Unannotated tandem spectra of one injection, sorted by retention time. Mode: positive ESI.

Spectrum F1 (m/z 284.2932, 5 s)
88.1067/4
111.0866/3
126.9420/3
134.1583/2
137.0999/3
142.1256/3
143.0972/3
150.1210/5
151.1001/6
156.1199/3
157.1404/6
168.1255/2
177.1425/2
179.1606/2
185.1972/5
186.1130/2
186.9802/3
206.0211/2
207.1792/3
210.0783/2
211.2290/5
214.2581/8
222.8998/9
224.2095/3
227.2021/3
228.2451/3
230.2906/2
239.0638/12
242.8084/3
248.2414/39
249.2090/26
266.2831/65
267.3264/100

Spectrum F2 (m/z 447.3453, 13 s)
83.1060/3
141.0382/72
148.9918/8
166.9750/4
287.8481/5
289.0815/100
307.0583/38
343.0080/8
384.0482/4
385.6561/3
389.1964/3
400.8367/3
402.0711/5
403.0782/3
429.1320/10
430.2142/6
431.1808/44

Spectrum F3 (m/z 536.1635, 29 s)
128.9538/2
149.0445/60
167.0550/14
221.0835/13
223.0629/12
225.0425/3
239.0926/4
281.0502/75
299.0608/100
326.9652/4
341.0168/8
344.9749/22
355.0635/3
359.0274/17
415.0352/39
491.0884/4

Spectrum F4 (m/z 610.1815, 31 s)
149.0444/16
167.0544/2
221.0835/28
239.0941/13
268.9749/2
281.0498/14
285.0087/28
299.0611/18
344.9753/4
355.0688/100
400.9838/12
415.0352/9
418.9936/6

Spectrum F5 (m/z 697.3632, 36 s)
155.1411/5
219.9161/4
273.9890/4
296.3452/7
305.2813/11
323.2891/100
339.9680/16
390.9101/9
391.8084/4
393.2398/7
450.0913/4
468.4913/3
512.3171/20
526.2270/5
535.0760/7
552.6723/8
577.3234/4
599.4998/28
610.2675/8
611.3702/6
612.9306/11
621.9429/12
623.5985/5
630.9304/4
634.4594/8
635.2294/6
635.8500/13
636.9895/10
639.2780/13
652.6948/13
654.2288/9
667.2980/10
670.6540/9
679.0928/31
680.1556/74
680.8475/8

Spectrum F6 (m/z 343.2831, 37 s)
101.1049/12
119.0511/37
163.0912/2
169.0152/5
187.1727/3
189.1871/3
203.0292/4
213.1176/2
214.2082/3
216.9776/2
225.0998/10
227.1993/5
229.2491/3
231.1301/100
240.1895/29
243.0715/40
257.7245/4
258.7858/3
262.9353/2
267.0365/2
267.9491/5
268.8848/5
270.0781/3
280.2855/15
282.9897/4
284.9214/12
297.1310/10
298.0901/11
299.0466/12
300.0651/5
300.8145/8
307.0768/7
312.9725/6
315.2226/5
324.9877/64
326.0729/7

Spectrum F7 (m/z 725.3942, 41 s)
223.1620/6
262.7802/5
267.2938/5
333.3372/35
340.0031/34
351.3548/89
409.2838/6
487.3721/4
525.1364/9
540.5560/10
543.1271/6
557.4148/12
588.8705/6
618.0078/6
619.9514/17
622.1617/5
626.1699/9
627.5182/14
632.7302/4
636.7803/9
638.1557/8
640.9362/21
649.7422/4
652.6313/6
653.7489/9
663.9274/7
665.7609/5
670.8994/5
680.2737/10
681.7996/10
682.8026/5
687.0364/6
689.2212/8
703.3879/7
707.1494/61
708.2166/100

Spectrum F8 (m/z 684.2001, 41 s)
98.9970/5
99.1288/4
145.1722/6
149.0445/26
221.0842/34
225.0423/29
238.1671/4
239.0933/17
272.2900/4
281.0503/13
285.0087/17
299.0601/15
341.0177/49
355.0685/52
359.0274/100
418.9958/5
429.0885/34
442.5149/5
452.5474/5
459.7209/4
522.4363/5

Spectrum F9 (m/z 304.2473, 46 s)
80.9050/4
113.0734/6
143.9326/2
164.8805/9
169.0921/5
179.2154/9
183.0855/4
209.2411/4
240.9497/11
244.0979/4
258.9220/16
260.8614/8
262.2191/5
268.1113/4
268.8116/7
286.1111/10
287.1414/100
290.0079/7

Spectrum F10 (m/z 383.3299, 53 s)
103.0934/5
109.1297/6
123.1427/5
128.9174/8
143.0400/5
159.0698/9
163.1831/7
165.0003/7
179.0838/6
189.1558/7
193.1711/5
195.0700/7
203.1123/8
213.2173/7
239.2311/18
247.2287/34
255.0977/6
257.2836/14
277.1464/8
278.1455/6
284.7892/15
298.9239/27
310.1922/5
317.2618/5
319.8990/11
320.8776/16
325.0670/12
338.0804/31
339.0954/12
339.7618/5
341.0909/6
341.9223/8
346.9791/21
348.2197/5
365.1222/100
365.9622/48

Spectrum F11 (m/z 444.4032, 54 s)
101.0836/5
122.9835/16
156.1590/7
175.1917/6
200.1015/8
205.1532/8
217.9043/11
274.1886/6
279.0948/14
282.1984/8
284.7765/5
305.0149/19
311.3031/9
321.1137/7
335.2033/7
339.1601/11
343.1137/5
358.8572/28
359.9113/31
363.1192/18
368.7524/5
371.1753/7
372.9585/4
374.7471/8
380.0037/6
381.0483/40
384.7750/6
397.1208/7
398.7087/58
399.3656/100
408.1157/13
425.9037/45
426.8173/74
429.1562/10
435.2839/17
436.2875/11

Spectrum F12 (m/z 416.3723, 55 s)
128.8849/3
231.1002/2
284.8489/2
313.2836/2
314.7574/4
328.0387/3
330.7832/11
331.9667/8
333.9276/4
335.1959/7
343.2979/3
353.3499/6
357.1752/3
358.9248/2
371.2671/100
372.8543/3
381.3337/2
384.2947/3
398.1102/18
399.1831/14

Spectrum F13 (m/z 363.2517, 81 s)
99.1354/24
148.9033/16
247.0806/100
265.0551/14
318.7595/3
344.9130/13
345.9539/4

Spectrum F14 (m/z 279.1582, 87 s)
149.0075/23
163.1496/2
167.0327/14
191.0353/4
204.9914/100
215.0547/2
217.1348/2
219.0930/4
221.1543/5
223.0536/4
237.8729/3
244.2224/3
251.2035/3
261.1894/19
262.1733/7

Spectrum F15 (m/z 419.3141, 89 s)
71.0568/5
127.0587/55
149.0126/24
275.0153/100
293.1570/50
321.1151/4
328.7794/3
334.7360/5
356.3705/2
357.0937/2
359.0168/3
373.3887/3
374.2308/5
375.0653/3
376.8125/2
401.0898/14
401.7553/5
402.4671/4
419.3163/2

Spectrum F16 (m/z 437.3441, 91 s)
177.1151/3
210.9544/3
212.9279/4
289.0792/2
321.1485/2
322.8790/46
324.8918/68
325.7814/4
327.0644/12
345.1061/2
351.9351/5
352.9738/5
357.3323/2
374.3586/4
391.2827/24
392.3722/100
394.0033/3
401.6687/3
418.9557/9
420.1253/7

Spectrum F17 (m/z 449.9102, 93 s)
113.0805/8
117.0240/3
123.0900/5
127.1078/14
142.1700/3
149.0052/5
169.0817/3
232.1894/8
254.3020/3
261.0814/3
279.1363/4
308.2730/3
309.8275/6
328.1174/6
361.9395/5
364.8903/21
368.3107/8
369.0952/7
369.9849/3
371.1295/4
373.8739/5
376.1420/10
377.0825/14
386.4602/16
387.1807/34
388.2899/11
388.9537/3
392.1237/4
393.9789/3
405.0852/47
414.9445/4
422.1843/5
429.8002/5
431.7036/59
432.8534/100
434.1770/3

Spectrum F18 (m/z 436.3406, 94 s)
98.9840/100
100.9879/4
111.1432/5
125.1221/4
128.9535/16
168.0159/4
183.8806/5
208.9504/7
210.9486/26
212.9467/16
310.0217/4
322.0791/5
328.2484/5

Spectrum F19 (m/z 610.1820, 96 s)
149.0444/17
167.0552/3
221.0835/28
225.0412/2
239.0940/13
266.9987/3
281.0503/15
285.0088/33
299.0608/21
344.9745/4
355.0688/100
400.9830/9
415.0344/8
418.9937/6

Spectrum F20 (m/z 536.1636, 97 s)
128.9548/2
147.0657/3
149.0445/61
167.0552/14
221.0836/12
223.0625/13
225.0415/4
239.0947/4
281.0502/79
299.0610/100
326.9656/4
341.0168/13
344.9754/21
355.0601/2
359.0278/15
415.0353/46
503.1063/3

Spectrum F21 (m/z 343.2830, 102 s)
101.0893/14
118.9728/37
142.9217/2
185.0137/3
199.2366/3
207.0123/2
219.0047/3
231.1313/100
231.9009/2
240.2202/21
243.0901/66
246.2495/2
253.2339/4
258.7100/2
269.9633/3
280.1206/2
281.0305/5
283.2415/4
298.1117/12
299.1002/16
300.8600/6
302.0741/3
306.8226/6
311.2477/5
313.1251/3
324.8643/42
325.9275/13

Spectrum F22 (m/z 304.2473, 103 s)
93.9602/5
128.9530/19
164.9202/100
171.0080/6
218.8642/26

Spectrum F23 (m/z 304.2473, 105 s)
97.0978/12
108.0202/12
139.0038/10
164.9438/46
166.1108/6
198.1898/19
207.1144/16
216.1797/16
219.1715/15
220.9453/11
223.1246/15
243.0226/16
246.0473/5
246.9601/11
257.9796/35
259.0307/41
259.7717/12
260.8461/65
262.9396/16
287.1334/100

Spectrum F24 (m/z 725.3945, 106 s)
165.1165/3
206.9452/5
333.3858/53
340.0529/20
351.2957/100
362.0292/5
421.2219/5
439.9500/5
481.9843/4
524.1726/4
539.4620/7
540.3298/4
569.1838/4
609.3771/4
618.9418/4
620.3308/3
621.8070/3
625.6785/4
627.7226/11
637.6729/3
643.9034/10
651.9039/9
661.9136/7
662.7832/9
665.9221/3
667.1066/3
677.1909/3
679.3549/5
680.4252/4
682.2170/9
689.9028/7
695.4869/8
706.8188/27
707.7439/17
708.6144/6
716.1263/6

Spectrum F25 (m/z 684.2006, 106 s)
121.0662/5
126.8905/4
149.0446/36
207.2009/5
221.0836/42
223.0670/5
225.0425/27
239.0939/22
281.0504/12
285.0092/16
299.0618/20
341.0166/69
355.0690/50
359.0274/100
392.4844/4
400.9844/8
429.0872/33
442.3079/5
541.4899/5
676.3540/5

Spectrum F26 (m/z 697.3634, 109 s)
305.3500/24
323.3372/100
327.9326/4
339.9347/49
392.0188/5
393.0707/29
407.2828/4
483.0749/5
499.4504/6
519.4363/8
526.1034/5
528.5308/7
554.3602/4
591.4441/7
599.5526/19
608.0093/10
610.8561/13
611.8103/6
612.9427/7
634.7705/7
635.4454/4
640.0585/5
641.2101/9
648.9517/6
651.4518/7
652.6614/22
654.4149/15
655.5999/9
670.9183/5
677.2958/5
679.1362/42
680.3402/86
681.0325/10
688.2391/17
690.1642/4
692.0338/7

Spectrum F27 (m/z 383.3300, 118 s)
97.0575/5
127.1371/7
128.8712/7
149.0772/6
163.1123/8
177.2241/3
179.9741/4
201.1444/5
203.1880/3
219.1704/4
225.2126/7
229.0715/6
233.0026/4
243.2383/5
264.8606/3
286.0827/7
297.9983/6
298.9842/6
300.9554/6
307.2066/5
318.0908/7
320.0372/6
321.1393/7
337.7265/24
338.7981/28
340.1093/12
341.2946/12
341.9037/7
346.9944/9
348.0085/9
353.0066/5
355.4413/5
356.8787/3
365.1795/100
366.1470/24
367.9191/4

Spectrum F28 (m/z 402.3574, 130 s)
129.0724/3
208.1420/4
239.2686/3
284.7720/3
316.9256/4
317.9875/3
339.1939/11
340.2620/3
357.1865/100
358.0859/14
367.2343/2
384.2954/28
385.0829/35
386.0890/3

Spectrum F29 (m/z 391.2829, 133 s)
71.1001/6
113.0641/28
148.9740/88
166.9277/18
261.0417/20
279.0727/100

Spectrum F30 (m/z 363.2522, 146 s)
99.1344/28
149.0368/15
246.9915/100
264.9850/20
304.9994/4
344.9212/14
345.9417/6

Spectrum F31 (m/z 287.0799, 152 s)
177.0556/100
186.9670/3
223.1228/2
231.0526/3
259.3127/2
269.1636/12
270.1329/4

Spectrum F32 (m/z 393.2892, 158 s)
71.0837/8
113.1036/19
113.9826/20
149.0272/23
150.0118/24
151.1403/40
155.1150/9
166.2168/4
167.0875/11
167.9543/11
169.0204/11
186.0744/4
250.0726/13
261.0768/12
262.2294/6
263.1222/9
267.2640/6
267.9643/5
271.2653/7
278.9608/14
280.2184/38
281.0860/73
282.8336/5
285.2603/4
312.1378/7
313.0258/9
330.1702/39
333.0772/10
336.9698/10
347.9741/85
349.8680/7
357.7880/18
361.1506/9
365.2051/21
375.2025/100
376.0467/22

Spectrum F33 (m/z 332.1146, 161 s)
92.0214/4
98.9844/6
109.8887/4
146.1327/4
173.8150/4
174.1725/4
183.9212/4
187.8537/4
190.1531/3
204.8815/3
217.7442/5
236.0961/4
248.1999/30
254.1015/5
290.2471/100
300.1117/4
306.1647/4

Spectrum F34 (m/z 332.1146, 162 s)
91.1236/4
171.1103/3
189.0489/100
254.1029/10
260.1039/5
269.1889/9
272.0399/3
286.0835/4
287.0613/50
290.2725/31
296.1759/2
300.2508/11
314.1371/33
315.2455/12

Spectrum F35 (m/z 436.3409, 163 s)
211.0186/2
271.1624/2
322.8869/11
323.9446/8
324.9757/14
337.0698/2
338.1116/3
373.1019/17
386.4289/3
391.2141/100
404.2165/3
418.1507/16
419.0559/7

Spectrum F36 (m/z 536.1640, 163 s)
149.0445/61
167.0550/12
221.0844/14
223.0629/9
225.0421/4
239.0949/4
281.0505/78
299.0610/100
326.9649/4
341.0181/9
344.9750/23
359.0287/13
415.0353/43
503.1027/3

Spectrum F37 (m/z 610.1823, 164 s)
149.0446/54
167.0553/13
206.8851/3
221.0838/63
225.0430/8
235.0912/3
239.0936/24
266.9978/8
268.9757/5
281.0501/36
285.0089/97
299.0607/38
326.9661/7
339.0399/4
344.9739/13
355.0692/100
356.9340/4
363.1176/3
400.9841/27
415.0337/5
418.9938/13

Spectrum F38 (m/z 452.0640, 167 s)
155.1036/6
177.0759/8
201.1504/5
271.2694/5
301.3738/6
305.9453/5
309.1315/37
310.9947/11
313.1384/5
314.0990/5
316.1678/5
320.2088/6
331.3628/6
343.2072/5
347.8058/5
353.2288/15
355.0702/8
364.2753/6
369.1765/5
370.1480/8
371.2073/28
372.1192/5
376.2663/9
388.2607/39
389.2393/33
394.0608/10
395.1287/29
396.1019/72
397.9996/14
407.2407/43
416.2167/17
417.0578/7
420.2138/10
434.1325/100
435.0285/11
443.7754/19

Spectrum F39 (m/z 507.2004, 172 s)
142.0670/4
184.1593/4
210.1107/5
226.1752/4
228.1011/4
240.2208/8
262.7868/4
298.1702/4
313.2419/4
340.1826/3
362.1465/3
409.1453/6
425.0845/11
426.1553/19
427.2918/6
428.2433/3
430.5045/4
434.1696/4
435.2551/3
443.4954/8
444.2654/22
447.3170/13
449.1906/12
451.0627/10
453.1911/6
459.0540/7
461.4823/17
462.2138/80
463.3084/9
464.1412/6
471.0599/11
472.2801/6
475.2429/17
489.2351/100
490.3019/68
495.1201/7

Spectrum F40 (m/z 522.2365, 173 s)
187.1867/5
201.1398/16
215.1948/5
268.1633/5
274.2176/7
286.2481/6
342.2133/6
364.2573/7
367.3140/6
379.0603/6
407.1905/47
424.4792/7
441.3344/18
445.2490/6
448.1396/7
449.2642/49
459.3479/57
460.4863/12
465.2359/6
466.1981/10
476.6516/27
477.2960/63
478.3192/10
479.3611/5
485.2588/5
486.2309/13
487.1424/15
490.2876/30
494.4290/6
503.2876/15
504.2565/100
505.1395/89
510.3273/5
511.3947/5
513.7092/18
515.3161/5

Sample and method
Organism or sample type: Mus musculus
Mass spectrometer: LTQ Orbitrap Velos
Study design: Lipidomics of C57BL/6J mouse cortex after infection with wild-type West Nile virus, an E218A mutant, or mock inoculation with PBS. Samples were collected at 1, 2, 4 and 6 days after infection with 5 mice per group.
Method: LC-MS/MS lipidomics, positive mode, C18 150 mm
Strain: C57BL/6J
Extract: MPLEx chloroform/methanol, lipid phase
Treatment: West Nile virus E218A mutant
Time: 1 days
Material: brain cortex
Study: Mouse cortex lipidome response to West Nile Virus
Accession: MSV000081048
